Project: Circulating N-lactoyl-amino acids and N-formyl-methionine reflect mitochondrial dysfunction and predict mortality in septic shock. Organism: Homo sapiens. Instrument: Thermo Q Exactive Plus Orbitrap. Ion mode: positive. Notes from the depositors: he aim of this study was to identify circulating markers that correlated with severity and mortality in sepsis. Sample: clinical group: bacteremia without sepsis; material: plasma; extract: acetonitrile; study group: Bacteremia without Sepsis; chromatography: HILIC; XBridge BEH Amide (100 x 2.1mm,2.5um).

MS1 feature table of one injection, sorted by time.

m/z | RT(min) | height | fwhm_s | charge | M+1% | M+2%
129.127 | 2.45 | 9.4e4 | 31 | - | - | -
269.059 | 2.45 | 8.7e4 | 20 | - | - | -
478.292 | 2.47 | 1.3e6 | 25 | 1 | 24 | -
386.290 | 2.47 | 6.0e5 | 32 | - | - | -
150.055 | 2.47 | 2.7e5 | 13 | - | - | -
454.292 | 2.47 | 2.4e5 | 28 | 1 | 25 | -
295.154 | 2.47 | 2.1e5 | 31 | 1 | 16 | -
338.232 | 2.47 | 2.0e5 | 25 | 1 | 21 | -
145.097 | 2.47 | 1.3e5 | 12 | - | - | -
109.032 | 2.47 | 1.1e5 | 7 | - | - | -
412.305 | 2.47 | 8.6e4 | 29 | - | - | -
129.102 | 2.47 | 7.6e4 | 11 | - | - | -
384.274 | 2.49 | 2.6e5 | 29 | 1 | 24 | -
167.056 | 2.49 | 1.0e5 | 13 | - | - | -
284.139 | 2.49 | 7.6e4 | 16 | - | - | -
167.079 | 2.51 | 1.1e5 | 11 | - | - | -
96.044 | 2.53 | 1.1e5 | 18 | - | - | -
508.374 | 2.59 | 1.1e6 | 18 | 1 | 32 | 5
140.071 | 2.59 | 1.1e6 | 11 | 1 | 7 | -
302.232 | 2.59 | 2.8e5 | 23 | 1 | 16 | -
388.305 | 2.59 | 2.3e5 | 24 | 1 | 23 | -
965.613 | 2.59 | 1.3e5 | 31 | 1 | 56 | -
208.097 | 2.59 | 1.1e5 | 40 | - | - | -
309.123 | 2.59 | 1.1e5 | 18 | - | - | -
210.076 | 2.59 | 9.8e4 | 28 | - | - | -
102.055 | 2.59 | 9.8e4 | 36 | - | - | -
137.060 | 2.59 | 8.1e4 | 14 | - | - | -
408.085 | 2.59 | 7.4e4 | 28 | - | - | -
228.069 | 2.61 | 1.3e6 | 22 | 1 | 10 | 4
488.277 | 2.61 | 9.0e5 | 32 | - | - | -
493.167 | 2.61 | 8.2e5 | 23 | 1 | 27 | 5
102.066 | 2.61 | 7.1e5 | 12 | - | - | -
899.635 | 2.61 | 5.5e5 | 30 | - | - | -
312.217 | 2.61 | 4.7e5 | 24 | 1 | 19 | -
516.298 | 2.61 | 4.5e5 | 34 | - | - | -
234.043 | 2.61 | 3.5e5 | 14 | 1 | 10 | -
498.288 | 2.61 | 3.3e5 | 35 | 1 | 31 | -
510.353 | 2.61 | 2.6e5 | 11 | 1 | 26 | -
480.278 | 2.61 | 2.6e5 | 35 | - | - | -
336.216 | 2.61 | 2.3e5 | 22 | 1 | 24 | -
154.086 | 2.61 | 2.2e5 | 13 | - | - | -
281.149 | 2.61 | 1.9e5 | 30 | - | - | -
462.267 | 2.61 | 1.8e5 | 35 | - | - | -
345.188 | 2.61 | 1.6e5 | 14 | - | - | -
509.141 | 2.61 | 1.6e5 | 20 | - | - | -
303.131 | 2.61 | 1.5e5 | 25 | - | - | -
357.086 | 2.61 | 1.3e5 | 23 | - | - | -
213.123 | 2.61 | 1.3e5 | 14 | - | - | -
592.355 | 2.61 | 1.3e5 | 46 | - | - | -
489.266 | 2.61 | 1.2e5 | 17 | - | - | -
277.129 | 2.61 | 9.5e4 | 19 | - | - | -
536.132 | 2.61 | 8.2e4 | 32 | - | - | -
172.040 | 2.63 | 1.4e6 | 11 | - | - | -
150.058 | 2.63 | 1.2e6 | 12 | - | - | -
200.107 | 2.63 | 1.2e5 | 12 | - | - | -
696.421 | 2.63 | 1.0e5 | 25 | 1 | 44 | -
132.048 | 2.65 | 1.0e5 | 11 | - | - | -
313.122 | 2.65 | 8.6e4 | 25 | - | - | -
171.087 | 2.65 | 7.9e4 | 13 | - | - | -
134.081 | 2.67 | 6.9e5 | 24 | 1 | 6 | -
117.055 | 2.67 | 4.5e5 | 31 | - | - | -
199.083 | 2.67 | 2.8e5 | 13 | - | - | -
180.088 | 2.67 | 2.8e5 | 13 | - | - | -
198.076 | 2.67 | 2.5e5 | 12 | - | - | -
113.071 | 2.67 | 2.1e5 | 12 | - | - | -
196.083 | 2.67 | 1.7e5 | 12 | - | - | -
181.108 | 2.67 | 1.5e5 | 11 | - | - | -
175.090 | 2.67 | 1.2e5 | 22 | - | - | -
90.037 | 2.67 | 1.2e5 | 12 | - | - | -
232.064 | 2.67 | 1.1e5 | 16 | - | - | -
211.119 | 2.69 | 1.4e6 | 13 | 1 | 10 | -
85.028 | 2.69 | 1.1e5 | 24 | - | - | -
139.050 | 2.69 | 8.2e4 | 12 | - | - | -
159.092 | 2.71 | 2.0e5 | 28 | - | - | -
517.302 | 2.71 | 1.4e5 | 32 | - | - | -
168.090 | 2.71 | 9.8e4 | 10 | - | - | -
481.281 | 2.71 | 7.6e4 | 36 | - | - | -
248.111 | 2.73 | 6.6e5 | 30 | - | - | -
116.071 | 2.73 | 5.9e5 | 13 | 1 | 6 | -
199.108 | 2.73 | 5.2e5 | 16 | 1 | 10 | -
318.170 | 2.73 | 4.9e5 | 10 | 1 | 23 | -
358.258 | 2.73 | 4.7e5 | 23 | 1 | 21 | -
921.617 | 2.73 | 4.1e5 | 30 | 1 | 62 | -
245.095 | 2.73 | 3.3e5 | 12 | - | - | -
900.638 | 2.73 | 3.2e5 | 30 | 1 | 34 | -
188.070 | 2.73 | 3.0e5 | 41 | - | - | -
300.217 | 2.73 | 2.5e5 | 20 | - | - | -
305.160 | 2.73 | 2.4e5 | 19 | 1 | 12 | -
248.168 | 2.73 | 1.9e5 | 22 | - | - | -
171.113 | 2.73 | 1.8e5 | 13 | - | - | -
600.281 | 2.73 | 1.0e5 | 80 | - | - | -
591.375 | 2.73 | 9.6e4 | 10 | - | - | -
282.119 | 2.73 | 9.6e4 | 12 | - | - | -
130.050 | 2.73 | 8.8e4 | 34 | - | - | -
181.097 | 2.73 | 8.7e4 | 14 | - | - | -
535.331 | 2.73 | 8.0e4 | 35 | - | - | -
303.148 | 2.73 | 7.5e4 | 11 | - | - | -
235.119 | 2.75 | 1.2e6 | 13 | 1 | 12 | -
142.061 | 2.75 | 8.7e5 | 12 | 1 | 6 | -
181.043 | 2.75 | 5.1e5 | 30 | 1 | 10 | -
512.334 | 2.75 | 2.2e5 | 23 | - | - | -
267.077 | 2.75 | 1.7e5 | 12 | - | - | -
218.048 | 2.75 | 1.5e5 | 14 | - | - | -
759.399 | 2.77 | 9.6e4 | 17 | 1 | 50 | -
271.165 | 2.79 | 3.1e5 | 30 | 1 | 14 | -
129.079 | 2.79 | 1.2e5 | 10 | - | - | -
204.134 | 2.81 | 2.8e5 | 13 | - | - | -
377.195 | 2.81 | 1.2e5 | 30 | 1 | 28 | -
140.082 | 2.83 | 5.5e5 | 18 | 1 | 8 | -
212.103 | 2.83 | 3.4e5 | 12 | - | - | -
235.108 | 2.83 | 1.3e5 | 7 | - | - | -
154.097 | 2.83 | 8.1e4 | 12 | - | - | -
149.063 | 2.83 | 7.5e4 | 10 | - | - | -
167.074 | 2.85 | 5.8e5 | 12 | 1 | 7 | -
489.280 | 2.85 | 2.4e5 | 32 | - | - | -
189.055 | 2.85 | 1.4e5 | 12 | - | - | -
212.128 | 2.85 | 8.2e4 | 16 | - | - | -
205.097 | 2.87 | 2.8e5 | 30 | - | - | -
285.063 | 2.87 | 2.4e5 | 28 | 1 | 17 | -
639.363 | 2.87 | 2.2e5 | 17 | 1 | 47 | -
538.280 | 2.87 | 1.7e5 | 34 | 1 | 36 | -
293.147 | 2.87 | 1.6e5 | 29 | - | - | -
292.085 | 2.87 | 1.5e5 | 14 | - | - | -
100.112 | 2.87 | 1.4e5 | 93 | - | - | -
346.241 | 2.87 | 1.1e5 | 26 | - | - | -
291.222 | 2.87 | 1.1e5 | 19 | - | - | -
184.097 | 2.87 | 9.4e4 | 13 | - | - | -
923.623 | 2.87 | 8.5e4 | 30 | - | - | -
198.062 | 2.87 | 8.1e4 | 8 | - | - | -
718.403 | 2.87 | 7.8e4 | 26 | 1 | 44 | -
180.065 | 2.89 | 1.4e6 | 24 | - | - | -
137.071 | 2.89 | 1.4e6 | 29 | - | - | -
105.033 | 2.89 | 1.4e6 | 24 | - | - | -
201.102 | 2.89 | 4.5e5 | 30 | - | - | -
360.274 | 2.89 | 2.3e5 | 29 | - | - | -
360.165 | 2.89 | 1.8e5 | 18 | 1 | 25 | -
270.093 | 2.89 | 1.4e5 | 28 | - | - | -
228.105 | 2.89 | 8.3e4 | 8 | - | - | -
229.097 | 2.93 | 3.2e5 | 28 | - | - | -
166.123 | 2.93 | 2.9e5 | 18 | - | - | -
143.081 | 2.93 | 1.8e5 | 16 | - | - | -
269.089 | 2.95 | 1.0e6 | 28 | - | - | -
468.351 | 2.95 | 4.8e5 | 37 | - | - | -
121.028 | 2.95 | 4.3e5 | 29 | - | - | -
125.071 | 2.95 | 1.5e5 | 29 | - | - | -
181.069 | 2.95 | 1.5e5 | 24 | - | - | -
197.084 | 2.95 | 1.2e5 | 11 | - | - | -
196.060 | 2.95 | 1.1e5 | 26 | - | - | -
138.074 | 2.95 | 1.1e5 | 28 | - | - | -
174.022 | 2.95 | 8.8e4 | 11 | - | - | -
174.055 | 2.95 | 8.0e4 | 26 | - | - | -
173.078 | 2.97 | 3.1e5 | 11 | - | - | -
260.059 | 2.97 | 1.7e5 | 28 | - | - | -
166.072 | 2.97 | 1.4e5 | 12 | - | - | -
106.037 | 2.97 | 1.2e5 | 23 | - | - | -
100.039 | 2.97 | 1.1e5 | 13 | - | - | -
732.417 | 2.99 | 1.1e5 | 11 | 1 | 52 | -
154.061 | 3.01 | 1.4e6 | 12 | 1 | 6 | -
286.103 | 3.01 | 9.5e5 | 11 | 1 | 13 | -
506.159 | 3.01 | 7.2e5 | 16 | - | - | -
479.228 | 3.01 | 5.4e5 | 35 | 1 | 30 | -
112.051 | 3.01 | 4.9e5 | 12 | - | - | -
195.076 | 3.01 | 4.9e5 | 19 | 1 | 11 | -
118.065 | 3.01 | 4.8e5 | 24 | - | - | -
308.085 | 3.01 | 3.9e5 | 12 | - | - | -
185.092 | 3.01 | 3.7e5 | 11 | 1 | 11 | -
273.094 | 3.01 | 3.4e5 | 13 | 1 | 11 | -
754.399 | 3.01 | 1.9e5 | 10 | 1 | 45 | -
201.073 | 3.01 | 1.8e5 | 11 | - | - | -
324.059 | 3.01 | 1.4e5 | 13 | - | - | -
534.153 | 3.01 | 1.4e5 | 12 | 1 | 34 | -
605.236 | 3.01 | 1.0e5 | 16 | - | - | -
165.091 | 3.01 | 9.7e4 | 19 | - | - | -
689.343 | 3.01 | 9.5e4 | 11 | 1 | 39 | -
287.146 | 3.01 | 8.5e4 | 20 | - | - | -
757.398 | 3.01 | 8.4e4 | 11 | 1 | 47 | -
469.354 | 3.01 | 8.3e4 | 37 | - | - | -
305.085 | 3.03 | 1.1e6 | 12 | 1 | 12 | -
121.065 | 3.03 | 8.7e5 | 13 | 1 | 11 | -
581.239 | 3.03 | 5.0e5 | 23 | 1 | 61 | -
120.044 | 3.03 | 4.8e5 | 18 | - | - | -
587.405 | 3.03 | 4.5e5 | 8 | 1 | 41 | 8
341.156 | 3.03 | 4.1e5 | 13 | 1 | 12 | -
321.059 | 3.03 | 3.4e5 | 12 | 1 | 14 | -
136.062 | 3.03 | 3.3e5 | 12 | - | - | -
259.075 | 3.03 | 2.7e5 | 13 | - | - | -
576.125 | 3.03 | 2.2e5 | 13 | 1 | 28 | -
216.069 | 3.03 | 1.3e5 | 26 | - | - | -
665.244 | 3.03 | 1.3e5 | 13 | 1 | 34 | -
138.091 | 3.03 | 1.1e5 | 12 | - | - | -
181.053 | 3.03 | 1.0e5 | 14 | - | - | -
477.213 | 3.03 | 1.0e5 | 37 | 1 | 31 | -
183.088 | 3.05 | 2.7e5 | 12 | - | - | -
246.079 | 3.05 | 2.3e5 | 13 | - | - | -
265.164 | 3.05 | 2.0e5 | 24 | - | - | -
251.139 | 3.05 | 1.4e5 | 12 | - | - | -
242.048 | 3.05 | 1.3e5 | 13 | - | - | -
145.076 | 3.05 | 1.3e5 | 13 | - | - | -
301.118 | 3.05 | 1.1e5 | 32 | - | - | -
308.185 | 3.05 | 1.0e5 | 19 | - | - | -
